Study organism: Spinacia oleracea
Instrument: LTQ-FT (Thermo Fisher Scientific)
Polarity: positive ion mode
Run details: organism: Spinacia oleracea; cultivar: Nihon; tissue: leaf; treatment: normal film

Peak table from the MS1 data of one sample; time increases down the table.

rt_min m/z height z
7.01 1009.347 1.2e4 1
7.01 1351.465 1.1e4 1
7.01 368.579 9.1e3 -
7.04 885.250 2.3e4 1
7.04 1227.368 1.9e4 1
7.04 614.312 1.3e4 -
7.04 685.221 1.2e4 1
7.04 1206.437 1.1e4 -
7.08 1044.385 2.1e4 1
7.08 783.218 7.8e3 -
7.11 666.176 2.8e4 -
7.11 242.087 9.7e3 -
7.14 691.047 2.5e4 -
7.14 614.266 2.2e4 -
7.14 789.765 2.0e4 -
7.14 552.838 2.0e4 -
7.14 1019.300 2.0e4 -
7.14 502.581 1.4e4 -
7.14 1382.049 1.4e4 -
7.14 460.701 1.3e4 -
7.14 1105.656 1.3e4 -
7.14 921.388 1.2e4 -
7.14 495.115 1.0e4 -
7.14 394.886 8.8e3 -
7.17 1047.303 2.5e4 -
7.17 864.321 2.3e4 1
7.17 1026.374 1.2e4 1
7.17 249.206 1.0e4 -
7.17 493.118 9.3e3 -
7.17 614.249 9.1e3 -
7.20 346.161 2.3e4 -
7.20 1139.656 2.0e4 -
7.20 552.846 1.7e4 -
7.20 502.587 1.2e4 -
7.20 225.061 8.3e3 -
7.25 614.286 2.0e4 -
7.25 502.614 1.4e4 -
7.25 460.718 1.2e4 -
7.28 552.870 2.8e4 -
7.28 1105.709 2.2e4 -
7.28 425.286 2.0e4 -
7.28 744.084 1.7e4 -
7.28 428.037 1.1e4 -
7.28 177.039 1.1e4 -
7.31 789.804 2.8e4 -
7.31 921.433 2.0e4 -
7.31 368.582 1.4e4 -
7.31 460.733 1.0e4 -
7.31 540.946 8.7e3 -
7.34 460.726 2.0e4 -
7.34 1382.116 1.7e4 -
7.34 345.546 1.2e4 -
7.34 394.913 8.9e3 -
7.34 614.310 8.9e3 -
7.40 1218.776 1.4e4 1
7.40 159.113 9.4e3 -
7.40 307.585 8.9e3 -
7.43 394.909 2.0e4 -
7.43 366.285 1.9e4 -
7.43 159.112 1.3e4 -
7.43 802.319 9.4e3 -
7.49 702.268 1.4e4 -
7.49 350.117 1.2e4 -
7.55 691.052 1.2e4 -
7.55 981.475 8.1e3 2
7.58 478.142 2.0e4 -
7.58 278.573 1.4e4 -
7.58 649.200 1.0e4 -
7.58 1382.073 9.2e3 -
7.61 613.160 2.2e4 1
7.61 307.585 1.4e4 -
7.61 361.154 7.9e3 -
7.64 1139.655 1.8e4 -
7.64 691.094 1.4e4 -
7.64 350.117 1.3e4 -
7.64 552.879 1.1e4 -
7.67 789.809 9.3e3 -
7.67 460.727 7.7e3 -
7.70 691.079 1.5e4 -
7.73 552.862 1.3e4 -
7.73 789.795 1.2e4 -
7.73 394.904 1.0e4 -
7.76 691.066 1.6e4 -
7.76 614.289 1.5e4 -
7.76 263.017 1.4e4 -
7.76 382.083 9.9e3 -
7.78 478.142 1.2e4 -
7.78 278.573 9.2e3 2
7.84 350.117 1.3e4 -
7.84 263.017 1.1e4 -
7.90 1382.115 8.5e3 -
7.93 614.294 1.3e4 -
7.93 789.800 1.0e4 -
8.00 249.206 1.0e4 -
8.03 789.782 9.5e3 -
8.06 541.282 9.7e3 -
8.12 789.813 9.1e3 -
8.19 350.117 1.5e4 -
8.22 691.086 1.2e4 -
8.34 614.266 1.1e4 -
8.38 540.947 1.5e4 -
8.41 614.278 1.3e4 -
8.41 691.061 1.2e4 -
8.41 789.780 1.0e4 -
8.41 552.852 1.0e4 -
8.41 1105.684 7.9e3 -
8.47 1382.088 7.8e3 -
8.57 789.790 1.0e4 -
8.60 614.286 1.3e4 -
8.60 691.071 1.2e4 -
8.63 552.860 1.1e4 -
8.63 394.903 8.8e3 -
8.63 502.601 8.2e3 -
8.70 614.299 1.1e4 -
8.70 552.869 9.4e3 -
8.70 460.727 7.7e3 -
8.73 249.206 8.5e3 -
8.82 350.117 1.3e4 -
8.82 691.097 1.2e4 -
8.82 789.824 9.6e3 -
8.82 552.884 9.4e3 -
8.82 307.585 8.5e3 -
8.82 348.071 7.6e3 -
8.88 278.573 9.8e3 -
8.88 249.206 8.8e3 -
8.95 307.585 1.4e4 -
8.98 614.323 1.0e4 -
8.98 552.891 7.7e3 -
9.01 278.573 1.1e4 2
9.04 789.808 9.9e3 -
9.04 810.388 8.9e3 -
9.04 425.290 8.1e3 -
9.04 921.441 7.6e3 -
9.07 1140.659 1.4e4 -
9.07 614.309 1.3e4 -
9.07 307.585 1.2e4 -
9.07 552.877 1.1e4 -
9.07 394.916 8.4e3 -
9.10 502.617 8.2e3 -
9.19 552.850 9.8e3 -
9.19 249.206 8.0e3 -
9.23 350.117 1.4e4 -
9.23 691.058 1.2e4 -
9.23 614.273 1.2e4 -
9.23 394.896 7.8e3 -
9.26 307.585 1.2e4 -
9.41 614.310 1.1e4 -
9.41 691.097 1.1e4 -
9.44 552.876 9.3e3 -
9.44 614.302 9.1e3 -
9.44 789.817 9.0e3 -
9.51 541.282 8.0e3 -
9.51 249.206 7.7e3 -
9.54 350.117 1.4e4 -
9.54 691.075 1.3e4 -
9.54 789.796 1.1e4 -
9.54 425.279 8.5e3 -
9.54 1382.105 8.4e3 -
9.57 614.292 1.2e4 -
9.57 552.864 1.0e4 -
9.57 425.285 7.9e3 -
9.64 811.920 2.1e4 1
9.64 394.908 8.8e3 -
9.64 502.606 7.8e3 -
9.67 614.262 1.1e4 -
9.70 551.353 9.3e3 -
9.79 691.058 1.2e4 -
9.79 614.277 1.0e4 -
9.79 552.851 9.4e3 -
9.79 789.777 9.2e3 -
9.79 394.894 7.8e3 -
9.89 350.117 1.4e4 -
9.95 614.251 1.2e4 -
9.95 502.572 7.6e3 -
10.04 1118.724 1.2e4 -
10.04 614.262 1.2e4 -
10.04 552.837 1.0e4 -
10.04 394.886 7.7e3 -
10.07 691.043 1.1e4 -
10.07 789.759 9.2e3 -
10.14 1119.728 8.9e3 -
10.17 307.585 1.0e4 -
10.29 307.585 8.9e3 -
10.36 614.301 1.3e4 -
10.36 691.059 1.3e4 -
10.36 394.910 1.0e4 -
10.36 1105.688 1.0e4 -
10.38 614.272 9.7e3 -
10.38 252.054 8.6e3 -
10.43 614.281 1.3e4 -
10.43 552.856 1.2e4 -
10.43 615.176 1.2e4 -
10.43 502.598 8.6e3 -
10.43 394.900 8.4e3 -
10.46 691.070 1.5e4 -
10.46 350.117 1.5e4 1
10.46 789.789 1.1e4 -
10.46 921.411 8.4e3 -
10.46 425.274 8.0e3 -
10.49 614.293 1.4e4 -
10.49 308.082 1.2e4 2
10.54 308.001 7.7e3 -
10.57 428.576 2.1e4 -
10.57 691.082 1.4e4 -
10.57 552.865 1.2e4 -
10.57 789.804 1.2e4 -
10.57 614.302 1.0e4 -
10.57 524.590 9.7e3 -
10.57 921.433 8.6e3 -
10.57 460.724 8.1e3 -
10.61 230.990 2.0e4 -
10.61 210.060 1.3e4 -
10.61 390.103 1.1e4 -
10.61 502.606 8.2e3 -
10.61 1382.127 8.2e3 -
10.64 787.152 1.4e4 1
10.64 614.311 1.2e4 -
10.64 552.881 1.1e4 -
10.64 789.821 9.8e3 -
10.64 502.620 8.2e3 -
10.67 210.061 2.9e4 -
10.67 786.143 1.2e4 -
10.67 394.910 7.9e3 -
10.67 1105.711 7.8e3 -
10.70 402.088 2.2e4 -
10.70 769.116 2.1e4 -
10.70 230.989 1.4e4 1
10.73 438.981 1.2e4 -
10.73 787.654 7.9e3 -
10.75 385.062 3.0e4 -
10.75 577.089 1.0e4 1
10.78 193.034 1.0e4 -
10.81 234.061 1.3e4 -
10.81 193.034 1.2e4 -
10.81 631.009 7.8e3 1
10.84 437.973 1.1e4 -
10.87 614.272 1.1e4 -
10.87 789.780 9.4e3 -
10.87 552.848 9.1e3 -
10.87 921.396 7.7e3 -
10.90 193.034 1.2e4 -
10.90 801.309 1.2e4 1
10.93 614.283 1.1e4 -
10.93 552.857 9.3e3 -
10.99 542.145 1.6e4 -
10.99 614.292 1.1e4 -
10.99 1105.689 7.7e3 -
11.02 906.431 1.9e4 1
11.02 409.020 1.1e4 -
11.06 350.117 1.0e4 -
11.09 691.052 9.3e3 -
11.09 789.768 8.0e3 -
11.12 906.932 1.4e4 2
11.29 614.305 8.3e3 -
11.33 350.117 1.5e4 -
11.36 551.353 9.2e3 -
11.39 691.052 9.2e3 -
11.46 249.206 8.0e3 -
11.46 236.184 7.9e3 -
11.59 198.076 1.0e4 -
11.72 614.298 9.1e3 -
11.85 551.352 8.7e3 2
11.99 614.292 1.3e4 -
11.99 502.603 7.8e3 -
12.02 556.139 2.2e4 -
12.13 789.818 2.6e4 -
12.13 789.831 2.5e4 -
12.13 425.298 2.2e4 -
12.13 552.884 2.2e4 -
12.13 502.622 2.2e4 -
12.13 691.076 2.1e4 -
12.13 552.896 2.0e4 -
12.13 921.442 1.9e4 -
12.13 921.460 1.8e4 -
12.13 460.724 1.4e4 -
12.13 394.909 1.4e4 -
12.13 327.692 1.2e4 -
12.13 425.284 1.2e4 -
12.13 215.845 1.2e4 -
12.13 359.743 1.1e4 -
12.13 368.592 1.1e4 -
12.13 153.793 1.1e4 -
12.13 223.500 1.0e4 -
12.13 1097.716 8.7e3 -
12.13 359.725 8.3e3 -
12.13 325.479 7.8e3 -
12.16 394.919 2.5e4 -
12.16 502.617 2.4e4 -
12.16 425.294 2.4e4 -
12.16 460.737 2.1e4 -
12.16 1105.725 1.9e4 -
12.16 350.117 1.9e4 -
12.16 153.543 1.7e4 -
12.16 368.589 1.6e4 -
12.16 345.553 1.3e4 -
12.16 614.330 9.4e3 -
12.16 325.229 8.0e3 -
12.18 552.860 9.6e3 -
12.18 812.419 8.4e3 -
12.27 540.948 1.6e4 -
12.27 236.184 8.5e3 -
12.30 385.129 1.9e4 -
12.30 535.189 1.3e4 -
12.30 404.924 8.3e3 -
12.33 636.086 1.3e4 -
12.33 789.792 9.8e3 -
12.42 529.226 1.0e4 -
12.45 691.105 1.3e4 -
12.45 789.833 1.0e4 -
12.45 552.885 8.6e3 -
12.45 614.316 8.6e3 -
12.45 921.461 7.8e3 -
12.48 368.580 1.1e4 -
12.48 394.917 7.8e3 -
12.51 552.868 2.8e4 -
12.51 789.805 2.6e4 -
12.51 394.909 2.3e4 -
12.51 376.162 2.1e4 -
12.51 1105.707 2.0e4 -
12.51 1382.118 1.9e4 -
12.51 460.726 1.8e4 -
12.51 425.285 1.7e4 -
12.51 614.290 1.7e4 -
12.51 1232.793 1.6e4 1
12.51 394.913 1.6e4 -
12.51 460.731 1.1e4 -
12.51 434.214 9.9e3 -
12.51 132.102 9.0e3 -
12.51 394.904 8.8e3 -
12.55 173.128 2.8e4 -
12.55 502.610 1.9e4 -
12.55 921.436 1.8e4 -
12.55 132.102 1.7e4 -
12.55 380.301 1.7e4 -
12.55 368.584 1.3e4 -
12.58 691.059 1.2e4 -
12.58 646.256 1.2e4 -
12.58 460.720 1.1e4 -
12.61 394.904 1.3e4 -
12.61 425.280 1.2e4 -
12.61 502.602 1.1e4 -
12.64 1118.724 1.4e4 1
12.67 540.613 2.4e4 3
12.70 696.235 2.2e4 1
12.70 552.851 1.3e4 -
12.70 394.897 1.0e4 -
12.70 425.273 1.0e4 -
12.72 223.108 2.5e4 -
12.72 1139.656 1.6e4 -
12.72 369.130 8.1e3 -
12.72 297.040 7.6e3 -
12.75 698.251 1.5e4 -
12.75 552.229 1.2e4 -
12.78 517.177 9.7e3 -
12.81 612.209 1.1e4 -
12.84 691.083 2.6e4 -
12.84 540.948 1.2e4 -
12.87 394.912 1.9e4 -
12.87 425.290 1.6e4 -
12.87 1232.792 1.5e4 1
12.87 345.547 7.9e3 -
12.90 552.851 3.0e4 -
12.90 173.128 2.8e4 -
12.90 789.779 2.8e4 -
12.90 502.592 2.2e4 -
12.90 394.899 2.2e4 -
12.90 460.713 2.2e4 -
12.90 425.274 2.2e4 -
12.90 1105.678 2.0e4 -
12.90 921.404 2.0e4 -
12.90 368.571 1.6e4 -
12.90 132.102 1.4e4 -
12.90 364.065 1.1e4 -
12.90 380.301 1.1e4 -
12.90 345.536 1.0e4 -
12.90 268.100 1.0e4 -
12.93 789.759 2.9e4 -
12.93 631.163 2.2e4 -
12.93 134.052 2.2e4 -
12.93 269.101 1.6e4 -
12.93 614.272 1.2e4 -
12.93 447.390 1.0e4 -
12.93 394.891 8.8e3 -
12.93 425.257 8.2e3 -
12.93 327.688 7.7e3 -
12.96 552.858 1.4e4 -
12.96 502.594 9.8e3 -
12.99 447.189 7.8e3 -
13.02 425.284 8.7e3 -
13.08 610.212 1.0e4 -
13.11 691.098 1.2e4 -
13.11 614.311 1.1e4 -
13.11 552.882 8.8e3 -
13.18 691.061 9.8e3 -
13.18 812.420 9.4e3 -
13.18 328.161 9.3e3 -
13.18 541.281 9.1e3 -
13.21 236.184 1.0e4 -
13.21 551.352 9.3e3 2
13.21 1382.086 7.9e3 -
